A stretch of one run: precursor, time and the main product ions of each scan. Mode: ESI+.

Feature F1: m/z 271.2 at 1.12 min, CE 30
top | 224.2
high | 51.0, 61.3, 62.7, 63.0, 68.1, 71.1, 74.0, 77.3, 77.4, 80.7, 94.3, 97.9, 102.1, 102.7, 130.1, 262.0, 267.6

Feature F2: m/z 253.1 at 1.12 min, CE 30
top | 222.8
high | 98.1, 105.8, 107.4, 120.4, 122.2
mid | 50.0, 58.3, 58.4, 59.9, 60.5, 62.9, 65.4, 70.9, 77.4, 90.8, 194.4, 199.1

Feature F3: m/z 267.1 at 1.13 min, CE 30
top | 53.3, 65.5, 68.2, 71.0, 74.1, 77.4, 107.0, 119.3, 152.8, 185.6, 223.5, 223.5
high | 51.6, 65.4

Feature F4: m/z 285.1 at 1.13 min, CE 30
top | 74.0, 102.1, 115.3, 130.6, 224.8, 224.8
high | 54.7, 59.5, 65.4, 77.3, 82.5, 88.5, 92.7, 278.1

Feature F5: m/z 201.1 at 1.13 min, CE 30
top | 57.1, 59.6, 63.4, 68.7, 71.0, 71.8, 73.1, 81.4, 85.8, 102.1, 102.3, 127.6, 164.3

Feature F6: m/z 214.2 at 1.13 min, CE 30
top | 55.8, 63.0, 65.5, 65.6, 68.3, 68.3, 68.3, 71.1, 88.1, 92.9, 100.3, 137.2, 158.4, 177.9, 190.5

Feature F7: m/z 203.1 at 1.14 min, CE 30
top | 52.1, 52.6, 60.5, 62.7, 62.8, 66.8, 84.0, 87.6, 102.1, 107.6, 121.6, 129.9, 130.2, 136.0, 141.5, 155.2, 171.8

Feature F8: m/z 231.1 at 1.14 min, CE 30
top | 81.6, 224.7, 224.7
high | 50.2, 54.7, 55.5, 56.5, 58.8, 61.1, 67.2, 68.8, 71.7, 74.7, 74.7, 102.1, 103.9, 122.3, 126.5

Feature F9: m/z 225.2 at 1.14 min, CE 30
top | 225.1
high | 52.5, 59.9, 60.5, 62.9, 62.9, 65.4, 68.1, 74.2, 74.6, 97.2, 101.6, 103.3, 119.4, 123.7, 160.5, 184.6, 201.3

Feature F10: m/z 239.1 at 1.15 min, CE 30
top | 224.5
high | 54.3, 54.5, 56.5, 65.9, 68.4, 71.1, 74.7, 77.9, 77.9, 88.2, 89.3, 105.8, 115.3, 131.5, 150.5

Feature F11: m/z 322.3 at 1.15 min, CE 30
top | 223.0
high | 50.6, 59.3, 62.6, 62.9, 63.0, 68.2, 77.4, 102.1, 106.3, 125.7, 133.5, 257.5, 260.2

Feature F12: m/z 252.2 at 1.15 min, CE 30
top | 223.8
high | 59.5, 60.4, 62.8, 62.8, 62.9, 63.0, 65.4, 97.2, 126.6, 137.2, 144.4, 165.6, 170.3, 240.1

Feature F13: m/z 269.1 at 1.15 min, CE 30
top | 61.1, 66.0, 123.5, 143.0, 219.2, 223.8, 223.8
high | 55.3, 61.0, 77.2, 115.1, 128.8

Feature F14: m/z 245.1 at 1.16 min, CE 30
top | 50.7, 65.5, 224.5, 224.5
high | 50.4, 52.0, 53.2, 61.5, 77.3, 118.5, 143.0, 193.8

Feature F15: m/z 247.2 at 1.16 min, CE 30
top | 222.3
high | 62.9, 68.1, 71.0, 85.7, 142.6, 155.2, 163.4, 201.4, 206.5
mid | 57.5, 74.0

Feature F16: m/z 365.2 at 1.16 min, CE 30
top | 75.4, 192.4, 222.3, 222.3, 301.5
high | 52.4, 61.0, 63.5, 66.0, 70.7, 71.7, 103.6, 111.8, 166.7, 168.2, 212.2, 329.2, 357.6

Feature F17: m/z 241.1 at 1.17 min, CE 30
top | 224.4
high | 51.4, 60.5, 60.7, 62.9, 68.2, 69.2, 72.2, 76.2, 84.7, 92.9, 95.6, 95.7, 99.4, 102.2, 137.8, 194.9, 226.2

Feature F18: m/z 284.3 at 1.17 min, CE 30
top | 224.8
high | 53.2, 62.2, 62.4, 64.9, 67.6, 67.6, 73.5, 80.1, 80.6, 92.0, 101.2, 104.4, 129.3, 179.0, 194.0, 252.9, 254.0

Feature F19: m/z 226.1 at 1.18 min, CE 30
top | 62.4, 62.4, 64.9, 67.6, 67.6, 68.2, 70.5, 70.6, 70.6, 80.8, 85.8, 92.1, 111.7, 115.8, 148.8, 154.2, 164.0, 193.3

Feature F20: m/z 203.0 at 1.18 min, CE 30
top | 60.1, 62.4, 64.8, 67.6, 67.6, 67.7, 73.4, 76.7, 80.3, 84.0, 114.5, 123.8, 159.9

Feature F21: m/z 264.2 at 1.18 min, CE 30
top | 223.9
high | 55.0, 55.0, 58.4, 63.1, 65.7, 66.6, 102.6, 165.9, 242.0

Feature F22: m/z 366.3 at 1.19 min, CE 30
top | 222.3, 222.3
high | 63.4, 63.5, 74.8, 81.6, 85.4, 86.2, 157.7, 161.9, 163.7, 217.2, 227.3, 258.2, 268.0, 301.5, 317.9, 326.3

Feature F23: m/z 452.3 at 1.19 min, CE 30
top | 221.5
high | 61.1, 65.9, 65.9, 221.5, 301.5
mid | 60.4, 68.8, 71.7, 74.7, 78.1, 78.3, 119.8, 134.9, 140.8, 165.9, 198.0, 209.4

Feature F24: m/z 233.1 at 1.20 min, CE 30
top | 221.0
mid | 50.0, 65.1, 70.3, 90.4, 92.4, 111.3, 143.1, 148.5, 157.8, 192.3

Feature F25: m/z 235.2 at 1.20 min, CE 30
top | 224.6
high | 61.1, 63.4, 66.5, 68.8, 68.8, 71.1, 85.2, 85.9, 91.1, 93.0, 99.9, 108.9, 113.2, 115.3

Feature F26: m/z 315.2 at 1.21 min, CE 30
top | 221.6, 221.6, 301.5
high | 52.0, 52.6, 54.4, 59.4, 68.2, 73.9, 133.8, 133.8, 143.6, 145.8, 167.4, 184.3, 211.8, 239.7, 283.9

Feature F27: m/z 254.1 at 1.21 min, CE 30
top | 224.1, 224.1
high | 55.7, 56.2, 60.2, 62.9, 65.9, 66.1, 73.4, 74.6, 96.0, 167.0, 183.5, 225.1

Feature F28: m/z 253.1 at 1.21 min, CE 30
top | 223.8
high | 52.3, 54.5, 68.1, 113.1, 115.8, 140.2, 141.6, 150.5, 182.9
mid | 89.8

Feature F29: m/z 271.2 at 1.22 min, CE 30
top | 223.6
high | 55.8, 65.4, 65.4, 65.4, 68.1, 68.1, 68.1, 108.4, 159.3, 161.3, 182.5, 190.7, 192.0, 202.9, 209.4, 233.0, 262.7

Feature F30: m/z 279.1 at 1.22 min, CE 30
top | 225.4
high | 65.4, 68.0, 68.0, 70.9, 77.2, 77.3, 78.2, 84.9, 89.0, 95.8, 111.2, 167.2, 182.8, 190.1, 196.6, 201.4, 257.3

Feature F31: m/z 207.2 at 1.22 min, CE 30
top | 61.8, 66.0, 101.7, 102.7, 123.2, 141.7, 147.0, 151.6, 153.9, 156.8, 172.6, 190.6, 197.4

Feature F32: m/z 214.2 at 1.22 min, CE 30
top | 52.7, 60.5, 62.9, 68.1, 70.8, 74.0, 74.0, 77.8, 164.3

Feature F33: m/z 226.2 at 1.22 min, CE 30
top | 223.9
high | 50.8, 56.4, 56.5, 60.2, 65.3, 65.5, 68.0, 70.9, 74.1, 77.3, 109.5, 125.4, 161.1, 169.9, 174.6, 196.7, 207.9

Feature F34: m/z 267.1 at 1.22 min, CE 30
top | 223.0
high | 225.5
mid | 58.1, 62.8, 65.3, 68.1, 74.0, 78.4, 91.9, 102.1, 102.1, 104.2, 114.4, 149.9, 162.9

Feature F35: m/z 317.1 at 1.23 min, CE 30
top | 66.0, 223.0, 223.0, 301.5
high | 57.7, 61.0, 62.5, 63.5, 65.9, 74.5, 77.9, 77.9, 78.0, 89.3, 121.9, 127.7, 196.6, 222.6

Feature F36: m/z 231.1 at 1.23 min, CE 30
top | 220.7, 220.7
mid | 55.4, 56.1, 58.5, 59.9, 68.2, 68.3, 68.4, 70.3, 108.7

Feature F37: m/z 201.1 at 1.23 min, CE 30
top | 52.6, 56.9, 60.5, 62.9, 63.6, 68.1, 73.8, 80.6, 81.3, 85.6, 92.1, 142.3, 163.8

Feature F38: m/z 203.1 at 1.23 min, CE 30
top | 50.2, 51.9, 58.8, 66.0, 66.0, 66.1, 68.8, 68.8, 71.6, 85.2, 86.4, 88.6, 90.5, 94.6, 111.0, 138.6, 164.1
high | 120.5

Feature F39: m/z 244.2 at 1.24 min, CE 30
top | 225.5
high | 55.4, 63.9, 64.1, 65.5, 70.9, 82.1, 87.9, 97.0, 97.2, 98.5, 127.3, 189.1

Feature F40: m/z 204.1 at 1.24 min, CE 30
top | 51.4, 52.5, 53.0, 62.9, 62.9, 64.8, 65.4, 65.4, 77.8, 88.4, 92.6, 97.4, 158.4

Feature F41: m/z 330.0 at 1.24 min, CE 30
top | 301.5
high | 55.9, 58.8, 62.8, 66.4, 86.6, 87.2, 88.4, 105.0, 111.4, 200.7

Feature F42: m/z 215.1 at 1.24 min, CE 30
top | 51.4, 59.5, 61.0, 62.9, 62.9, 63.1, 68.0, 68.1, 68.1, 68.2, 70.9, 84.3, 104.1, 110.0, 115.3, 118.2, 121.8, 129.9

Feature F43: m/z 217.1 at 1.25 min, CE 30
top | 50.7, 52.7, 67.6, 71.0, 79.1, 87.0, 90.8, 93.3, 93.3, 94.9, 105.9, 106.8, 113.2, 113.3, 132.4, 133.8, 170.0, 183.6

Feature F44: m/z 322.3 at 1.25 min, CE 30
top | 223.4
high | 62.8, 64.2, 65.3, 79.1, 106.5, 134.7, 144.5, 173.8, 212.7, 300.1, 301.5
mid | 52.1

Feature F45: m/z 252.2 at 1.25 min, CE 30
top | 224.2
high | 51.6, 53.4, 65.9, 71.5, 74.7, 74.9, 85.5, 86.6, 102.1, 109.4, 126.9, 149.2, 156.6, 238.3

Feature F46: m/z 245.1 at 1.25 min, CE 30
top | 62.9, 97.3, 224.5, 224.5
high | 56.9, 60.1, 61.1, 62.9, 65.5, 71.1, 71.2, 77.5, 84.4, 130.5, 160.2, 177.9, 213.9, 237.3

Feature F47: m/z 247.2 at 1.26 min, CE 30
top | 222.0
mid | 50.9, 54.7, 61.0, 69.5, 71.1, 80.9, 81.7, 103.4, 126.0, 134.6, 135.7, 135.8, 151.9, 166.1, 235.0, 240.5, 243.2

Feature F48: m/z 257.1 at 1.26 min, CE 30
top | 67.5, 73.4, 76.6, 81.3, 101.2, 110.7, 168.9, 216.7, 223.8, 225.5
high | 52.2, 62.2, 70.4, 75.1, 82.2, 85.8, 89.0, 167.0

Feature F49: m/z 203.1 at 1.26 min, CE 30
top | 60.0, 60.0, 64.5, 64.9, 65.0, 66.8, 67.6, 67.6, 70.4, 73.7, 76.3, 76.7, 76.7, 92.0, 103.0, 124.3, 148.3, 181.6

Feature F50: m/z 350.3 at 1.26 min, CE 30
top | 224.8
high | 54.0, 62.5, 65.0, 67.8, 70.4, 73.8, 76.7, 80.1, 87.2, 116.0, 126.7, 184.9, 206.8, 217.4, 286.5, 291.8, 301.5

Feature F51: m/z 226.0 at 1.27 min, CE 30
top | 50.4, 58.5, 63.1, 68.4, 70.3, 73.8, 73.8, 77.4, 81.9, 84.9, 88.9, 121.7, 146.1, 150.8, 199.0

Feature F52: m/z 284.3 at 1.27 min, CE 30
top | 62.9, 68.1, 68.1, 73.9, 77.2, 102.7, 108.1, 194.5, 225.1, 264.8
high | 65.3, 67.4, 70.9, 88.4, 89.2, 174.6

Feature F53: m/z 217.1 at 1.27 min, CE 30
top | 53.6, 54.1, 60.3, 62.8, 65.5, 70.9, 74.0, 80.7, 84.5, 98.6, 106.5, 135.3, 158.0, 168.8, 196.5, 207.1

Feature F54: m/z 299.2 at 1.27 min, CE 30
top | 223.9, 223.9
high | 51.0, 60.2, 60.5, 62.8, 65.3, 77.2, 88.4, 102.1, 102.1, 123.5, 125.3, 131.7, 148.1, 217.1, 260.9, 295.6

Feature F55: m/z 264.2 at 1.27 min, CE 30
top | 225.2
high | 55.4, 58.4, 59.2, 62.1, 62.6, 62.9, 67.9, 76.5, 83.9, 94.3, 107.9, 113.4, 145.0, 151.4, 151.8, 219.5, 243.8

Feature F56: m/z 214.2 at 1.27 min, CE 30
top | 54.6, 56.2, 57.8, 59.7, 60.8, 93.5, 101.0, 103.3, 113.6, 128.8, 167.2, 176.4, 193.2

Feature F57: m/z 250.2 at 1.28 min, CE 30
top | 222.3
mid | 62.5, 65.4, 68.1, 68.8, 70.8, 73.8, 74.7, 77.3, 95.9, 103.4, 132.8, 140.9, 175.9, 183.1, 220.8, 224.4, 242.9

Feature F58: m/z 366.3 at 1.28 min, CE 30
top | 222.3
high | 56.8, 60.0, 62.2, 68.6, 68.7, 78.0, 78.3, 80.1, 82.1, 143.2, 146.1, 183.3, 222.3, 228.6, 230.1, 301.5, 313.3

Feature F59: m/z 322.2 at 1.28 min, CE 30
top | 62.9, 62.9, 65.5, 70.8, 77.3, 78.1, 96.5, 130.3, 149.9, 198.9, 225.4, 225.4, 257.9, 264.5, 284.5
high | 65.9, 133.5, 153.7

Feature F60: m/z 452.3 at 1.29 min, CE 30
top | 88.3, 225.3, 421.3, 448.9
high | 62.8, 65.3, 65.4, 77.2, 86.6, 92.8, 96.1, 102.1, 117.6, 143.0, 198.9, 206.5, 305.2, 432.1

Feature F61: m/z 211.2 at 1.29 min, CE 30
top | 55.6, 68.7, 71.6, 93.4, 107.7, 114.0, 124.3, 142.8, 149.4

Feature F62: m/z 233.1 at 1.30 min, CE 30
top | 222.0
high | 65.3, 74.0, 77.2, 88.4, 92.6, 104.2, 147.2, 174.6
mid | 50.7, 59.0, 62.9, 74.0, 87.0, 97.4, 138.8, 156.7, 182.0

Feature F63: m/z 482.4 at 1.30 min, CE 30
top | 221.6, 221.6
high | 50.1, 63.4, 68.2, 68.2, 102.3, 103.1, 104.7, 107.7, 122.9, 168.1, 179.1, 188.7, 209.1, 215.3, 234.6, 301.5

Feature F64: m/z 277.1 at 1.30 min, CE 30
top | 223.4
high | 54.7, 62.8, 67.4, 68.1, 70.9, 75.4
mid | 50.8, 50.9, 57.3, 57.8, 62.7, 65.3, 65.4, 66.5, 90.0, 103.9

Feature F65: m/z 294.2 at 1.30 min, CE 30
top | 51.1, 58.4, 63.4, 63.4, 68.6, 68.7, 68.8, 78.1, 85.0, 85.1, 93.1, 119.3, 168.9, 185.7, 189.3, 223.3, 223.4, 232.9

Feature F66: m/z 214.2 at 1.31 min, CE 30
top | 56.6, 58.4, 62.3, 62.5, 65.4, 65.5, 68.2, 74.1, 77.4, 81.8, 101.7, 163.9, 181.5

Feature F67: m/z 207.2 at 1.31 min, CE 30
top | 54.3, 63.2, 65.2, 65.4, 65.4, 65.9, 71.0, 74.0, 74.1, 81.9, 93.8, 107.9, 197.8

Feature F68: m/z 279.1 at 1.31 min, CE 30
top | 224.2
high | 53.3, 62.8, 63.4, 70.9, 77.2, 77.2, 83.0, 84.4, 201.9, 218.1, 224.2, 257.9

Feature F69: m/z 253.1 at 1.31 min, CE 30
top | 65.3, 70.9, 91.1, 132.7, 223.8
high | 51.7, 53.9, 56.8, 62.8, 65.1, 78.7, 98.6, 127.9, 164.2

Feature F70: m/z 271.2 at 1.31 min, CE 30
top | 223.8
high | 52.6, 62.8, 63.4, 65.8, 65.9, 72.3, 74.7, 75.1, 78.8, 89.1, 102.1, 131.1, 192.2, 210.5, 221.3, 225.0, 247.5

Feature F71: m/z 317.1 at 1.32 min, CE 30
top | 223.9
high | 65.3, 68.0, 68.0, 68.0, 68.1, 71.0, 73.9, 74.7, 76.0, 93.0, 97.7, 111.2, 183.6, 232.7, 259.4, 262.7, 263.6

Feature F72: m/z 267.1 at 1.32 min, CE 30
top | 222.8
high | 56.2, 62.3, 70.7, 85.2, 105.0, 136.1
mid | 53.7

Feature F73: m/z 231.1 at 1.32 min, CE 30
top | 220.7
mid | 55.0, 55.6, 55.9, 56.2, 59.8, 77.4, 81.0, 86.4, 90.6, 93.1, 105.7, 108.3, 112.3, 113.5, 125.2, 158.5, 203.2

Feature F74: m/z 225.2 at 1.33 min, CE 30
top | 62.7, 65.2, 65.2, 65.3, 65.4, 76.2, 87.0, 87.9, 95.8, 103.3, 120.6, 120.9, 149.9, 164.8

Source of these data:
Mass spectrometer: Thermo Q Exactive HF-X Orbitrap
Preparation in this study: Plasma fractionated by FPLC (Superose 6); lipids extracted with MTBE/methanol/water with SPLASH internal standard; reversed-phase C30 LC-MS, Q Exactive HF-X, polarity switching, 200-1400 m/z.
Method: reversed phase C30, polarity switching
Run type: pooled QC
Sample: sample source: Plasma VLDL Fraction; material: Blood (plasma); sec fraction: QC Pool
Title: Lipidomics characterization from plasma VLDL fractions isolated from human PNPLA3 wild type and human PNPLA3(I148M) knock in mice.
